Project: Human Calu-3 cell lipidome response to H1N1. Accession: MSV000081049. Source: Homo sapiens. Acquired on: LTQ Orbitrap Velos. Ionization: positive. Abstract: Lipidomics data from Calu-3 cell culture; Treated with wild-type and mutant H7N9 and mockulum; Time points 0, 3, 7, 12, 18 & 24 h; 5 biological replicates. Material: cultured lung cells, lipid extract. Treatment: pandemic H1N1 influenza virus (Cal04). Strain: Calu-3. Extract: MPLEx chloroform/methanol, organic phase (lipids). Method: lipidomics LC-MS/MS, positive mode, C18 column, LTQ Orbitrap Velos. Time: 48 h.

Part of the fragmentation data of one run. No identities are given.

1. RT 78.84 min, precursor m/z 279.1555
95.0844	324
107.0836	107
109.0994	192
121.0998	222
123.1151	208
149.0213	999
201.0428	163
205.9693	221
206.9701	251
207.9721	221
218.9053	190
219.0363	477
221.0056	114
222.9735	200
224.9722	118
236.9993	135
261.1606	166
261.2138	148

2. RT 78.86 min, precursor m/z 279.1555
111.0649	96
149.1183	253
163.1653	94
167.0830	239
179.0359	134
181.1191	207
205.0147	771
217.1960	106
218.1693	88
219.0895	344
221.0760	124
225.0465	111
233.2151	84
237.1169	128
250.1491	87
251.1591	180
261.1582	999
262.2695	204

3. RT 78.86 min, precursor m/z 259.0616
90.0539	29
114.9120	94
116.9665	83
117.0284	25
121.0266	33
133.0995	15
156.9581	66
157.0579	25
174.8512	15
175.1086	27
199.1059	18
199.1447	13
217.0144	126
217.1156	19
230.2430	40
240.2649	31
241.1553	18
259.0617	999

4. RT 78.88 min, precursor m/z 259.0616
175.0908	80
199.1654	267
217.1240	186
227.1099	100
230.1170	47
231.0415	78
241.1763	999
242.1570	139

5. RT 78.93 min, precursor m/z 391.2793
113.0885	237
148.9658	785
166.9749	163
261.0264	225
279.1128	999
373.2349	63

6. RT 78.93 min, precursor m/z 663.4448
439.1966	134
495.2585	999
551.3198	678
607.3816	179

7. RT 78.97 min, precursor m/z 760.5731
183.9782	999
281.1179	60
283.0728	46
547.3417	64
619.6890	67
702.5564	45
742.6647	129
743.6512	83

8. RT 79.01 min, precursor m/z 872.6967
184.0093	999
464.5254	75
492.6814	56
504.3431	80
573.5986	103
575.5220	94
587.5938	76
599.5573	152
608.6083	57
687.4965	99
698.4360	58
811.4895	96
812.6255	169
813.6995	76
836.6429	66
851.2043	96
854.2831	186
855.6132	997

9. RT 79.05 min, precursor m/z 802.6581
183.9787	999
784.6912	98
785.6776	46

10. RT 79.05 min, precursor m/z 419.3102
95.0846	62
97.0990	49
106.1222	42
107.0853	48
117.0682	71
123.1153	85
135.0787	277
137.9967	44
149.0211	999
159.1132	66
207.9605	83
222.9727	71
360.8348	286
361.1668	127
398.3764	44
401.2467	76

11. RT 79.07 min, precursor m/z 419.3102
127.0653	437
149.0184	116
275.1189	999
293.1369	283
359.0716	122
361.2233	90
401.3300	347
402.2948	142
410.6900	42

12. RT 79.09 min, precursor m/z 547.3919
305.1478	999
323.2230	206
417.3273	52
435.2435	581
487.1066	97
489.1697	59
528.8441	52
529.5754	171
530.4120	431

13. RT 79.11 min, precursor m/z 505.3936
309.2913	76
311.2615	79
356.3673	74
417.2026	123
429.3824	97
431.3530	89
445.1147	519
446.0996	254
447.2133	369
459.3492	63
460.3623	63
461.3333	91
462.3090	98
469.2761	110
487.3837	999
488.4224	470
496.5410	328
497.3220	71

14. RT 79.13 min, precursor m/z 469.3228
213.1460	104
329.2472	253
357.2682	94
359.0835	213
395.2663	92
397.2393	68
408.3992	80
409.2429	853
410.2250	208
411.2809	181
423.4676	106
433.3538	107
439.6797	164
446.2751	62
451.3979	999
452.2677	572
460.0808	89
461.0511	108

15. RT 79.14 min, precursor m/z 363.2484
139.9947	61
149.0213	363
180.9910	56
181.0214	61
220.9442	437
222.9741	141
223.9765	84
224.9759	117
242.9414	681
251.0434	129
262.9907	593
264.9966	108
265.9976	61
266.9986	517
302.9726	156
305.0371	999
307.1053	154
345.2163	89

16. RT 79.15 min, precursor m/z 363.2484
99.0816	225
149.0746	174
195.1482	98
247.1068	999
265.1114	147
289.1966	57
302.9890	493
304.1298	70
304.9920	374
305.9279	44
307.1021	71
317.2471	56
319.1046	45
321.1391	77
327.1771	42
331.2247	51
345.2025	388
346.1568	115

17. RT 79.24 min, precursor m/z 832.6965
183.9671	999
184.9992	100
185.9704	69
355.0843	121
491.4507	41
561.1710	42
577.0406	75
643.2621	41
706.0964	51
747.7013	54
772.4790	84
773.3680	105
788.3638	51
789.4576	40
814.6693	224
815.6624	130

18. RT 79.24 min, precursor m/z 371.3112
101.0585	495
106.0851	104
111.0426	824
116.9664	352
123.1154	56
129.0529	617
133.0839	111
147.0629	132
195.0331	999
205.9624	82
224.9757	77
268.2602	145
268.9455	80
285.0060	271
285.9032	185
328.8959	66
355.0645	58
371.3106	108

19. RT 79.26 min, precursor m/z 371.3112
128.9773	209
147.0128	174
241.1260	240
259.1143	999
311.1545	83
329.0703	41
353.2333	208
354.1809	80
355.0827	322

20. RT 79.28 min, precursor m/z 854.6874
184.0131	753
185.0131	58
359.2753	42
564.4979	47
570.8469	48
580.2837	53
598.4125	57
626.6332	42
691.3431	53
794.8538	70
795.7676	999
796.6866	114
836.6895	225
837.5928	317
845.7729	64

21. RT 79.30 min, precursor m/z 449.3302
91.9102	176
123.1150	242
137.9986	211
149.0200	196
150.0250	166
179.0239	811
205.9610	211
206.9603	274
224.9764	528
245.9927	171
264.9789	395
265.0027	245
265.9845	241
266.0030	467
266.9817	999
304.9406	488
346.9066	199
391.2192	183

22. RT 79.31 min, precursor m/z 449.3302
142.1199	155
179.0276	144
289.2552	88
362.4037	71
371.3383	88
387.2598	64
389.1153	626
391.0384	536
391.9351	91
392.6511	68
405.2883	72
406.0788	64
407.0534	88
413.2936	180
431.2921	999
432.3700	319
433.3095	78
440.5114	156

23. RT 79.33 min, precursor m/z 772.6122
184.0331	999
185.0691	62
504.3384	100
609.7076	46
631.6893	42
712.5054	54
713.5884	97
714.5294	57
729.5651	101
736.7947	43
743.0432	66
754.7144	217
755.7021	72
756.4503	56

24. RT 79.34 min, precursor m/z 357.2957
95.0844	69
109.0996	88
115.0374	999
116.9663	84
135.0785	73
177.1218	72
224.9762	74
256.9453	92
273.9709	140
286.8937	96
287.0027	270
314.9228	82
315.0064	107
315.1670	81
317.0130	70
332.9316	137
339.2273	101
350.9413	79

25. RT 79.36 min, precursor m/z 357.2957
115.0674	451
123.0526	75
132.9938	174
154.0096	64
227.1283	148
229.2086	60
245.1901	999
261.3171	70
269.1884	61
281.2474	52
283.1878	97
297.1142	409
299.1753	204
311.2030	65
315.1693	103
321.2889	60
339.2288	741
348.9886	81

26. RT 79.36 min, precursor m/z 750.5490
184.0704	999
185.0741	193
186.0747	69
316.8977	41
387.2838	82
398.9890	128
399.9912	110
400.9908	298

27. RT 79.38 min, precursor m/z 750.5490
184.0126	999
185.1038	135
364.2616	949
387.2944	412
390.3803	871
392.3976	130
609.6302	242
649.5165	165
690.3213	206
691.3989	150
692.1604	811
693.0051	408
707.0831	198
707.7454	262
717.9291	162
732.0471	216
732.7812	847
733.8385	257

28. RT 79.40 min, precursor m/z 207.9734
109.0926	107
123.0220	165
126.0943	57
148.0870	152
151.1331	74
152.1681	135
163.1434	47
165.1693	244
166.1447	258
166.9891	421
180.0244	169
190.1787	999
191.0226	190

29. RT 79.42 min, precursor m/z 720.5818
184.0365	999
482.5131	49
579.5295	48
594.5450	58
660.5558	125
661.6166	47
688.5452	44
702.6288	142
703.5466	50
711.9186	52

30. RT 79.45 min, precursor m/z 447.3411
141.1231	565
148.9797	48
288.0060	62
289.0705	999
307.1124	307
387.2686	71
389.0223	60
429.2761	134
430.2960	51
